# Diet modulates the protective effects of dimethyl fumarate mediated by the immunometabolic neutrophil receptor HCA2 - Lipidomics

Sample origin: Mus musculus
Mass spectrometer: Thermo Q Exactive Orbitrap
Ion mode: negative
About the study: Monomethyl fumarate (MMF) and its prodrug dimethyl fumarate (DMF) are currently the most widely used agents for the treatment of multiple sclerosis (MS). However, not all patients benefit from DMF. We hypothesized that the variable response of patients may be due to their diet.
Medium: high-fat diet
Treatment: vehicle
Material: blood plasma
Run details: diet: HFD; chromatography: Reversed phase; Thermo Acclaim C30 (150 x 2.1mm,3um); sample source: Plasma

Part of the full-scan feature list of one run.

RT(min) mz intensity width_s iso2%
11.55 956.540 2.4e5 14 -
11.55 1058.557 2.2e5 13 -
11.61 908.599 7.0e5 13 -
11.61 792.580 4.4e5 16 -
11.61 789.615 3.1e5 16 -
11.61 914.652 2.2e5 13 -
11.61 936.594 1.5e5 13 -
11.66 780.592 6.4e5 20 -
11.66 1802.174 6.0e5 26 -
11.66 934.617 3.5e5 16 -
11.66 1870.165 3.0e5 23 79
11.66 878.515 2.8e5 8 -
11.66 1938.152 2.0e5 23 -
11.66 819.640 1.6e5 12 -
11.66 1652.219 1.5e5 19 -
11.66 1098.587 1.4e5 28 -
11.66 2520.775 1.3e5 25 -
11.66 974.613 1.3e5 12 -
11.66 405.190 1.3e5 57 -
11.66 1827.177 1.0e5 19 -
11.66 1008.551 7.0e4 29 -
11.71 1920.175 6.2e5 19 58
11.71 1676.221 4.6e5 16 70
11.71 1646.133 4.5e5 12 -
11.71 962.611 4.4e5 23 -
11.71 1690.200 4.2e5 16 -
11.71 2502.796 4.2e5 13 80
11.71 1702.234 4.1e5 13 72
11.71 2570.785 3.8e5 13 80
11.71 818.536 3.2e5 20 -
11.71 806.611 3.0e5 12 -
11.71 758.571 2.9e5 23 -
11.71 1744.213 2.8e5 12 71
11.71 938.567 2.7e5 23 -
11.71 1770.222 2.1e5 13 -
11.71 1714.118 2.1e5 19 -
11.71 728.560 2.0e5 12 -
11.71 1030.599 1.9e5 25 -
11.71 2755.772 1.7e5 13 -
11.71 2637.781 1.7e5 13 -
11.71 1775.176 1.4e5 13 -
11.71 890.628 1.4e5 12 -
11.71 965.584 1.2e5 25 -
11.71 1078.556 1.1e5 28 -
11.71 2682.751 1.0e5 13 -
11.71 1723.199 9.8e4 12 -
11.71 1869.178 8.6e4 13 -
11.71 2587.767 8.2e4 16 -
11.71 2589.763 6.6e4 19 -
11.75 2551.814 6.8e5 13 -
11.75 2527.808 6.0e5 13 -
11.75 2619.797 5.6e5 13 -
11.75 924.635 5.5e5 19 -
11.75 788.545 4.8e5 17 -
11.75 2595.795 4.3e5 13 -
11.75 897.597 3.7e5 19 -
11.75 1586.152 3.4e5 17 65
11.75 980.676 3.1e5 14 -
11.75 2687.780 3.0e5 17 -
11.75 2663.784 2.7e5 17 -
11.75 1655.223 2.2e5 12 -
11.75 1706.184 2.1e5 13 -
11.75 2639.774 1.8e5 20 109
11.75 2731.767 1.7e5 17 -
11.75 882.704 1.6e5 13 -
11.75 1758.190 1.5e5 23 -
11.75 856.676 1.5e5 17 -
11.75 2545.784 1.4e5 13 94
11.75 2613.784 1.2e5 13 -
11.75 1915.167 1.2e5 47 -
11.75 2823.748 1.1e5 13 -
11.75 1900.174 7.1e4 34 -
11.82 1472.883 7.2e5 14 37
11.82 871.624 2.6e5 33 -
11.82 800.561 2.5e5 17 -
11.82 1988.160 2.1e5 20 -
11.82 1010.564 1.7e5 17 -
11.82 2800.752 1.7e5 17 -
11.82 900.633 1.6e5 20 -
11.82 2707.769 1.3e5 17 86
11.82 2776.748 1.3e5 20 -
11.82 932.603 1.2e5 14 -
11.82 1847.164 1.2e5 36 -
11.82 964.568 9.2e4 13 -
11.82 1818.178 8.4e4 26 -
11.82 1099.591 8.0e4 25 -
11.82 815.600 7.6e4 23 -
11.87 1610.150 5.5e5 14 81
11.87 361.164 5.3e5 125 -
11.87 1896.176 4.0e5 20 74
11.87 1804.183 3.7e5 25 39
11.87 1964.163 2.4e5 20 69
11.87 846.579 1.7e5 28 -
11.87 1006.554 1.6e5 25 -
11.87 1779.174 1.5e5 44 -
11.87 1846.161 1.4e5 42 -
11.87 2032.148 1.2e5 19 92
11.87 1031.602 1.1e5 23 -
11.87 2683.768 1.0e5 14 -
11.87 1674.202 9.4e4 16 -
11.87 1886.163 7.6e4 22 -
11.93 1152.558 6.3e5 28 -
11.93 910.520 3.0e5 13 -
11.93 1220.545 2.9e5 23 -
11.93 1600.189 2.1e5 16 -
11.93 1288.534 1.7e5 33 -
11.93 1940.156 1.6e5 31 -
11.93 1873.173 1.2e5 34 -
11.93 1074.538 9.7e4 19 -
11.93 1033.570 9.4e4 23 -
11.93 2008.144 8.2e4 15 -
11.93 2101.143 7.8e4 15 -
11.93 1982.138 7.6e4 41 -
11.93 1821.156 6.7e4 20 -
11.99 1060.571 6.4e5 30 -
11.99 832.569 3.0e5 15 -
11.99 906.585 2.6e5 15 -
11.99 1626.205 2.4e5 39 63
11.99 900.553 2.1e5 15 -
11.99 853.582 2.0e5 19 -
11.99 878.554 1.9e5 13 -
11.99 892.646 1.8e5 15 -
11.99 1576.191 1.6e5 19 -
11.99 1645.190 1.3e5 22 -
11.99 914.567 1.0e5 17 -
11.99 982.553 1.0e5 24 -
11.99 1042.560 9.7e4 12 -
11.99 1714.161 8.8e4 15 -
11.99 1036.529 8.7e4 17 -
11.99 975.575 7.9e4 15 -
11.99 1356.523 7.5e4 25 -
12.04 1128.558 4.0e5 29 -
12.04 908.641 3.8e5 20 21
12.04 686.574 3.1e5 12 -
12.04 1671.209 2.2e5 26 -
12.04 640.570 1.8e5 12 -
12.04 784.588 1.3e5 19 -
12.04 968.542 1.3e5 17 -
12.04 916.646 1.1e5 17 -
12.04 1681.227 8.7e4 11 -
12.04 1673.175 8.5e4 16 -
12.04 2010.142 8.4e4 15 57
12.04 1943.154 8.0e4 13 -
12.04 1498.902 7.9e4 11 -
12.04 991.574 7.8e4 25 -
12.04 1916.142 7.5e4 17 -
12.04 1536.199 6.7e4 13 -
12.04 920.563 4.7e4 16 -
12.08 1466.876 7.8e5 13 35
12.08 808.587 3.5e5 16 -
12.08 815.633 1.4e5 13 -
12.08 1535.868 8.3e4 10 -
12.08 804.615 7.7e4 16 -
12.08 1077.563 7.6e4 22 -
12.08 1750.193 7.6e4 13 -
12.08 790.523 6.6e4 16 -
12.08 1817.203 6.1e4 16 -
12.08 851.566 5.3e4 38 -
12.13 858.586 7.8e5 18 19
12.13 936.598 6.9e5 16 23
12.13 926.571 6.2e5 25 18
12.13 994.558 4.8e5 22 17
12.13 1004.585 4.2e5 16 29
12.13 1062.545 3.6e5 22 19
12.13 1072.573 2.6e5 16 -
12.13 1196.546 2.5e5 25 -
12.13 1140.561 1.5e5 18 -
12.13 1875.163 9.4e4 22 -
12.13 674.515 9.2e4 13 -
12.13 1050.540 7.7e4 17 -
12.13 1400.507 6.6e4 16 -
12.13 821.554 6.0e4 10 -
12.13 1145.551 6.0e4 19 -
12.13 956.525 5.9e4 10 -
12.13 888.537 5.8e4 10 -
12.13 1186.509 5.3e4 16 -
12.18 1130.532 2.1e5 22 -
12.18 905.679 1.8e5 13 -
12.18 1198.520 1.6e5 22 -
12.18 1102.543 1.3e5 42 -
12.18 1264.531 1.3e5 22 -
12.18 1035.558 1.2e5 25 -
12.18 876.661 1.2e5 10 -
12.18 1058.557 1.0e5 25 -
12.18 1208.551 1.0e5 16 58
12.18 1266.506 8.8e4 19 -
12.18 871.659 8.3e4 13 -
12.18 1332.521 8.1e4 18 -
12.18 1276.537 7.2e4 13 -
12.18 1334.496 6.9e4 19 -
12.18 1126.544 6.7e4 22 -
12.18 1052.520 5.5e4 13 -
12.18 1011.547 4.9e4 10 -
12.18 1056.533 4.7e4 13 -
12.18 943.560 3.9e4 10 -
12.18 855.662 3.7e4 10 -
12.21 860.546 7.4e5 14 15
12.21 928.534 3.6e5 14 -
12.21 996.521 2.9e5 14 21
12.21 1064.507 1.8e5 10 -
